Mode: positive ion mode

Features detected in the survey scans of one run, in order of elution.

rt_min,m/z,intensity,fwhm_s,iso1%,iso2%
0.16,143.960,2.1e1,8,-,-
0.21,118.944,1.5e1,4,-,-
0.24,186.957,2.3e1,3,-,-
0.25,117.935,2.6e1,6,-,-
0.26,135.944,1.7e1,3,-,-
0.27,118.936,1.3e1,6,-,-
0.31,107.953,1.7e1,4,-,-
0.33,117.931,3.0e1,6,-,-
0.36,135.947,1.5e1,7,-,-
0.39,117.936,2.7e1,5,-,-
0.45,130.966,4.6e1,12,-,-
0.46,117.933,2.4e1,11,-,-
0.46,143.959,2.1e1,9,-,-
0.47,114.967,1.3e1,5,-,-
0.47,118.944,1.1e1,6,-,-
0.48,145.927,3.1e1,10,-,-
0.49,139.964,1.3e1,5,-,-
0.50,158.959,6.4e1,4,-,-
0.51,149.951,1.4e1,5,-,-
0.52,113.964,4.4e1,18,-,-
0.57,145.930,2.6e1,4,-,-
0.57,107.950,1.9e1,4,-,-
0.57,163.103,1.7e1,3,-,-
0.60,130.967,3.6e1,7,-,-
0.60,143.961,2.2e1,4,-,-
0.60,135.946,1.8e1,5,-,-
0.61,118.942,1.4e1,4,-,-
0.62,128.951,3.5e1,7,-,-
0.63,186.954,3.0e1,8,-,-
0.64,118.947,1.8e1,3,-,-
0.68,146.165,5.1e1,4,-,-
0.70,527.882,7.3e1,2,-,-
0.70,129.031,7.0e1,6,-,-
0.70,612.882,6.7e1,3,-,-
0.70,100.026,5.4e1,4,-,-
0.70,443.868,4.6e1,3,-,-
0.70,132.999,3.9e1,4,-,-
0.70,611.884,3.6e1,4,-,-
0.70,703.784,3.4e1,3,-,-
0.70,445.837,3.3e1,4,-,-
0.70,756.853,3.1e1,3,-,-
0.70,682.821,2.4e1,3,-,-
0.70,468.914,1.9e1,3,-,-
0.71,525.903,7.3e1,3,-,-
0.71,255.939,6.8e1,3,-,-
0.71,411.920,6.1e1,3,-,-
0.71,300.904,5.6e1,3,-,-
0.71,256.940,5.4e1,3,-,-
0.71,327.898,5.2e1,4,-,-
0.71,528.885,4.9e1,4,-,-
0.71,555.863,3.9e1,4,-,-
0.71,105.004,3.8e1,4,-,-
0.71,117.946,3.5e1,4,-,-
0.71,582.891,3.2e1,4,-,-
0.71,149.956,2.5e1,6,-,-
0.71,110.309,1.8e1,3,-,-
0.71,127.029,1.7e1,3,-,-
0.72,110.264,4.1e1,3,-,-
0.72,442.876,3.8e1,3,-,-
0.72,584.896,3.6e1,4,-,-
0.72,330.847,2.3e1,4,-,-
0.72,728.862,2.2e1,3,-,-
0.72,233.923,2.0e1,3,-,-
0.72,900.782,1.8e1,4,-,-
0.72,843.814,1.7e1,2,-,-
0.72,370.860,1.3e1,3,-,-
0.72,101.022,1.2e1,3,-,-
0.73,444.834,7.2e1,4,-,-
0.73,123.042,3.2e1,3,-,-
0.73,113.969,2.0e1,3,-,-
0.73,267.933,1.5e1,4,-,-
0.73,226.904,1.3e1,4,-,-
0.77,106.951,3.9e1,2,-,-
0.78,632.781,5.2e1,2,-,-
0.79,788.677,7.3e1,2,-,-
0.79,762.666,7.2e1,2,-,-
0.79,680.698,6.4e1,3,-,-
0.79,1064.521,5.0e1,2,-,-
0.84,131.054,4.8e1,5,-,-
0.85,170.041,4.3e1,3,-,-
0.86,169.058,6.8e1,5,-,-
0.86,177.060,5.2e1,2,-,-
0.87,174.888,6.3e1,4,-,-
0.87,127.036,2.8e1,4,-,-
0.88,310.815,3.1e1,4,-,-
0.88,212.847,3.0e1,3,-,-
0.90,233.060,3.1e1,3,-,-
0.93,106.050,1.5e1,6,-,-
0.94,558.090,6.2e1,4,-,-
0.94,104.067,1.7e1,6,-,-
0.95,541.135,7.3e1,3,-,-
0.95,384.087,6.5e1,4,-,-
0.95,724.200,6.0e1,4,-,-
0.95,112.051,5.3e1,3,-,-
0.95,115.039,2.8e1,7,-,-
0.95,1044.389,2.1e1,2,-,-
0.96,261.041,6.3e1,4,-,-
0.96,217.128,5.8e1,3,-,-
0.96,123.053,3.6e1,3,-,-
0.96,354.102,2.6e1,4,-,-
0.96,189.044,2.6e1,3,-,-
0.96,836.117,5.8e1,3,-,-
0.96,146.090,5.1e1,3,-,-
0.96,448.167,3.1e1,5,-,-
0.96,1125.293,2.0e1,3,-,-
0.97,531.063,3.9e1,6,-,-
0.97,805.182,3.3e1,4,-,-
0.97,775.137,3.0e1,5,-,-
0.97,797.123,2.8e1,3,-,-
0.97,776.104,2.7e1,5,-,-
0.98,859.111,4.2e1,4,-,-
0.99,175.120,1.8e1,3,-,-
1.00,501.034,7.3e1,5,-,-
1.00,517.001,6.1e1,5,-,-
1.00,537.073,3.6e1,5,-,-
1.00,553.045,2.3e1,3,-,-
1.01,495.013,3.6e1,4,-,-
1.01,230.997,2.3e1,3,-,-
1.01,503.023,1.7e1,3,-,-
1.02,460.197,5.5e1,2,-,-
1.03,134.042,2.0e1,8,-,-
1.04,219.028,1.3e1,3,-,-
1.06,194.965,1.7e1,2,-,-
1.06,369.005,1.5e1,4,-,-
1.06,105.111,1.4e1,5,-,-
1.07,394.994,1.1e1,6,-,-
1.08,141.957,1.8e1,6,-,-
1.08,159.948,1.1e1,8,-,-
1.10,277.030,5.2e1,10,-,-
1.10,147.075,4.4e1,8,-,-
1.10,334.968,2.7e1,5,-,-
1.10,127.035,1.6e1,11,-,-
1.10,206.954,1.1e1,4,-,-
1.11,261.060,5.9e1,4,-,-
1.11,143.032,1.6e1,6,-,-
1.12,321.965,5.0e1,10,-,-
1.12,115.042,2.4e1,8,-,-
1.12,205.953,3.7e1,6,-,-
1.12,133.058,2.5e1,4,-,-
1.12,531.057,1.8e1,5,-,-
1.13,116.073,1.2e1,5,-,-
1.14,396.031,1.9e1,4,-,-
1.14,230.988,1.2e1,7,-,-
1.15,138.054,1.2e1,4,-,-
1.16,219.093,1.1e1,4,-,-
1.17,276.122,5.3e1,3,-,-
1.18,189.037,2.4e1,11,-,-
1.20,134.048,1.1e1,3,-,-
1.21,139.027,1.2e1,3,-,-
1.23,130.047,3.9e1,4,-,-
1.23,113.964,2.8e1,19,-,-
1.23,130.964,1.8e1,6,-,-
1.23,157.016,2.2e1,9,-,-
1.24,141.960,4.5e1,8,-,-
1.24,128.950,3.2e1,19,-,-
1.25,115.037,2.6e1,3,-,-
1.26,152.053,2.9e1,4,-,-
1.26,116.068,1.3e1,4,-,-
1.27,396.033,2.3e1,6,-,-
1.28,406.984,1.3e1,5,-,-
1.29,460.204,2.7e1,3,-,-
1.29,145.965,2.6e1,4,-,-
1.29,129.017,1.5e1,4,-,-
1.29,101.025,2.5e1,5,-,-
1.29,543.086,1.8e1,4,-,-
1.29,163.098,1.3e1,6,-,-
1.30,261.057,7.1e1,4,-,-
1.30,130.087,5.1e1,3,-,-
1.30,136.063,4.4e1,6,-,-
1.30,112.049,4.1e1,2,-,-
1.30,242.560,1.9e1,2,-,-
1.31,217.128,5.2e1,2,-,-
1.31,147.077,3.5e1,2,-,-
1.32,247.042,3.1e1,4,-,-
1.32,203.051,1.1e1,5,-,-
1.33,124.040,2.2e1,4,-,-
1.34,127.039,1.4e1,6,-,-
1.35,185.008,5.7e1,5,-,-
1.37,461.972,2.0e1,3,-,-
1.37,114.974,1.2e1,5,-,-
1.39,158.960,3.8e1,4,-,-
1.40,102.057,1.7e1,5,-,-
1.40,104.110,2.2e1,3,-,-
1.42,134.045,1.5e1,5,-,-
1.43,247.043,2.1e1,3,-,-
1.45,277.027,2.1e1,13,-,-
1.46,365.114,1.3e1,6,-,-
1.47,524.051,3.1e1,4,-,-
1.47,118.084,1.2e1,4,-,-
1.48,141.017,7.3e1,3,-,-
1.48,228.045,5.4e1,2,-,-
1.48,123.053,4.0e1,2,-,-
1.48,189.039,2.2e1,9,-,-
1.48,148.062,1.9e1,5,-,-
1.49,673.181,4.6e1,4,-,-
1.49,115.037,1.4e1,4,-,-
1.49,588.037,1.1e1,4,-,-
1.50,147.029,5.4e1,5,-,-
1.50,130.045,4.0e1,5,-,-
1.50,322.589,3.2e1,6,-,-
1.50,140.009,2.2e1,5,-,-
1.50,210.058,2.0e1,4,-,-
1.51,175.024,6.0e1,5,-,-
1.51,230.990,5.5e1,2,-,-
1.51,439.991,4.8e1,4,-,-
1.51,201.956,4.1e1,3,-,-
1.51,338.087,3.8e1,3,-,-
1.51,187.109,2.1e1,4,-,-
1.51,291.956,1.8e1,8,-,-
1.51,441.985,1.6e1,4,-,-
1.51,261.053,3.6e1,5,-,-
1.51,248.034,2.7e1,3,-,-
1.51,332.125,1.2e1,7,-,-
1.52,104.107,1.8e1,8,-,-
1.52,188.094,1.4e1,3,-,-
1.54,346.119,1.9e1,6,-,-
1.54,247.047,1.1e1,4,-,-
1.55,113.965,3.2e1,12,-,-
1.56,115.037,1.1e1,3,-,-
1.56,188.091,1.9e1,3,-,-
1.56,189.042,1.4e1,5,-,-
1.57,158.962,4.5e1,7,-,-
1.58,256.126,3.3e1,5,-,-
1.58,114.968,1.2e1,6,-,-
1.60,141.957,4.9e1,6,-,-
1.61,130.965,3.0e1,8,-,-
1.61,143.959,1.8e1,6,-,-
1.63,228.966,5.0e1,3,-,-
1.65,139.002,1.8e1,4,-,-
1.65,256.964,1.7e1,5,-,-
1.66,186.959,1.5e1,3,-,-
1.67,229.149,1.2e1,4,-,-
1.67,117.937,1.5e1,4,-,-
1.68,128.952,3.3e1,17,-,-
1.68,114.971,1.2e1,4,-,-
1.72,141.959,6.3e1,22,-,-
1.72,182.079,1.6e1,4,-,-
1.76,538.115,1.1e1,5,-,-
1.78,323.084,2.5e1,5,-,-
1.81,514.129,5.1e1,4,-,-
1.82,696.083,2.4e1,3,-,-
1.83,330.057,5.4e1,3,-,-
1.83,130.965,2.9e1,9,-,-
1.83,114.049,1.3e1,2,-,-
1.83,333.141,2.4e1,3,-,-
1.84,343.989,2.0e1,4,-,-
1.85,128.955,2.5e1,8,-,-
1.86,229.155,7.2e1,6,-,-
1.86,205.036,3.5e1,2,-,-
1.88,147.042,7.2e1,4,-,-
1.88,538.117,3.9e1,5,-,-
1.89,130.049,6.8e1,5,-,-
1.89,213.976,2.6e1,4,-,-
1.89,667.066,2.0e1,2,-,-
1.89,407.999,7.3e1,2,-,-
1.89,289.972,5.9e1,2,-,-
1.89,241.157,4.1e1,8,-,-
1.89,189.956,3.8e1,3,-,-
1.89,219.133,3.1e1,3,-,-
1.90,221.090,4.9e1,3,-,-
1.90,217.955,3.5e1,3,-,-
1.92,159.033,1.8e1,5,-,-
1.93,142.050,2.0e1,3,-,-
1.93,219.049,1.7e1,2,-,-
1.93,114.075,1.3e1,3,-,-
1.94,145.014,1.2e1,2,-,-
1.94,205.032,3.8e1,3,-,-
1.94,169.014,3.6e1,3,-,-
1.96,133.107,5.2e1,3,-,-
1.98,121.066,2.4e1,3,-,-
1.99,247.127,2.8e1,2,-,-
2.00,229.157,2.8e1,3,-,-
2.00,114.974,1.1e1,5,-,-
2.01,117.932,1.2e1,5,-,-
2.01,145.928,1.1e1,7,-,-
2.03,288.196,2.0e1,3,-,-
2.03,258.144,1.5e1,4,-,-
2.05,133.104,5.6e1,3,-,-
2.05,116.071,2.4e1,6,-,-
2.05,613.165,1.2e1,4,-,-
2.12,186.955,2.6e1,5,-,-
2.12,114.971,1.4e1,7,-,-
2.13,114.075,1.2e1,7,-,-
2.15,113.965,5.4e1,26,-,-
2.15,186.960,2.6e1,4,-,-
2.15,117.939,1.3e1,5,-,-
2.16,143.957,1.1e1,7,-,-
2.20,203.081,5.9e1,2,-,-
2.20,128.954,4.5e1,5,-,-
2.22,112.960,1.3e1,9,-,-
2.22,182.966,1.1e1,8,-,-
2.27,157.998,1.4e1,7,-,-
2.27,141.959,5.3e1,35,-,-
2.29,282.120,2.6e1,3,-,-
2.29,186.955,2.4e1,7,-,-
2.30,141.056,1.1e1,3,-,-
2.33,388.211,1.5e1,4,-,-
2.36,130.965,4.7e1,7,-,-
2.38,215.143,1.5e1,5,-,-
2.38,111.019,2.0e1,5,-,-
2.38,115.969,1.2e1,3,-,-
2.39,217.153,3.6e1,3,-,-
2.41,186.960,2.4e1,5,-,-
2.43,121.081,1.2e1,4,-,-
2.44,114.970,1.7e1,5,-,-
2.44,158.005,1.2e1,7,-,-
2.46,169.045,2.2e1,3,-,-
2.46,117.939,1.2e1,5,-,-
2.48,159.962,1.6e1,5,-,-
2.49,186.958,2.6e1,4,-,-
2.52,376.177,1.4e1,4,-,-
2.53,247.963,3.0e1,4,-,-
2.55,131.049,5.7e1,3,-,-
2.55,103.054,3.9e1,3,-,-
2.56,107.050,1.5e1,4,-,-
2.60,114.073,1.2e1,7,-,-
2.60,145.929,1.6e1,6,-,-
2.60,115.962,1.2e1,6,-,-
2.61,112.955,1.3e1,3,-,-
2.62,158.000,1.8e1,6,-,-
2.65,141.958,4.6e1,11,-,-
2.65,130.964,4.0e1,4,-,-
2.67,281.149,6.3e1,3,-,-
2.67,261.046,2.1e1,3,-,-
2.67,217.111,2.0e1,4,-,-
2.68,114.969,1.2e1,3,-,-
2.70,128.952,5.2e1,75,-,-
2.72,221.118,5.1e1,3,-,-
2.73,112.960,1.5e1,7,-,-
2.76,158.082,1.2e1,7,-,-
2.76,112.013,1.1e1,6,-,-
2.77,159.962,1.1e1,5,-,-
2.79,159.027,3.6e1,3,-,-
2.85,233.148,6.3e1,3,-,-
2.90,235.144,3.5e1,3,-,-
2.90,231.167,3.1e1,2,-,-
2.91,114.975,1.1e1,6,-,-
2.93,247.127,1.2e1,4,-,-
2.94,135.099,2.6e1,3,-,-
2.96,158.007,1.3e1,3,-,-
2.98,113.964,5.8e1,53,-,-
2.98,159.965,1.2e1,6,-,-
2.99,235.060,2.1e1,3,-,-
2.99,115.962,1.1e1,10,-,-
3.00,374.304,1.6e1,3,-,-
3.00,111.979,1.6e1,5,-,-
3.02,111.018,2.8e1,12,-,-
3.02,117.931,1.4e1,6,-,-
3.02,146.059,1.1e1,2,-,-
3.05,115.968,1.4e1,11,-,-
3.07,501.124,5.6e1,3,-,-
3.08,114.076,1.3e1,2,-,-
3.09,141.957,4.9e1,16,-,-
3.11,186.955,2.9e1,8,-,-
3.14,145.936,1.6e1,6,-,-
3.14,114.972,1.3e1,3,-,-
3.15,229.154,4.1e1,7,-,-
3.16,141.961,4.3e1,14,-,-
3.19,158.002,1.6e1,5,-,-
3.20,700.148,1.1e1,2,-,-
3.20,237.087,2.6e1,3,-,-
3.21,192.066,2.7e1,4,-,-
3.22,128.952,5.1e1,3,-,-
3.23,406.137,4.2e1,4,-,-
3.23,483.043,3.9e1,2,-,-
3.25,788.165,1.4e1,3,-,-
3.25,158.078,1.1e1,4,-,-
3.31,115.964,1.3e1,14,-,-
3.33,169.970,1.1e1,4,-,-
3.34,128.950,5.1e1,7,-,-
3.34,111.021,2.6e1,17,-,-
3.34,111.986,1.4e1,3,-,-
3.37,145.929,1.3e1,4,-,-
3.37,182.971,1.1e1,3,-,-
3.37,730.167,4.8e1,6,-,-
3.38,114.970,1.7e1,4,-,-
3.38,145.080,1.5e1,2,-,-
3.38,190.051,1.2e1,3,-,-
3.40,599.158,1.7e1,4,-,-
3.41,112.018,1.7e1,4,-,-
3.42,130.967,5.7e1,68,-,-
3.42,113.964,5.5e1,34,-,-
3.43,449.169,1.3e1,3,-,-
3.45,115.968,1.4e1,7,-,-
3.45,339.104,1.2e1,3,-,-
3.46,147.048,1.5e1,5,-,-
3.47,112.957,1.5e1,4,-,-
3.47,139.021,1.2e1,3,-,-
3.48,787.219,4.3e1,3,-,-
3.49,111.981,1.6e1,11,-,-
3.50,114.970,1.2e1,5,-,-
3.53,186.956,3.4e1,12,-,-
3.54,128.952,4.9e1,14,-,-
3.54,145.931,1.2e1,10,-,-
3.56,347.130,4.5e1,3,-,-
3.56,233.978,1.5e1,2,-,-
3.57,110.019,1.5e1,6,-,-
3.57,117.091,1.2e1,3,-,-
3.58,457.110,1.5e1,6,-,-
3.59,158.006,1.1e1,5,-,-
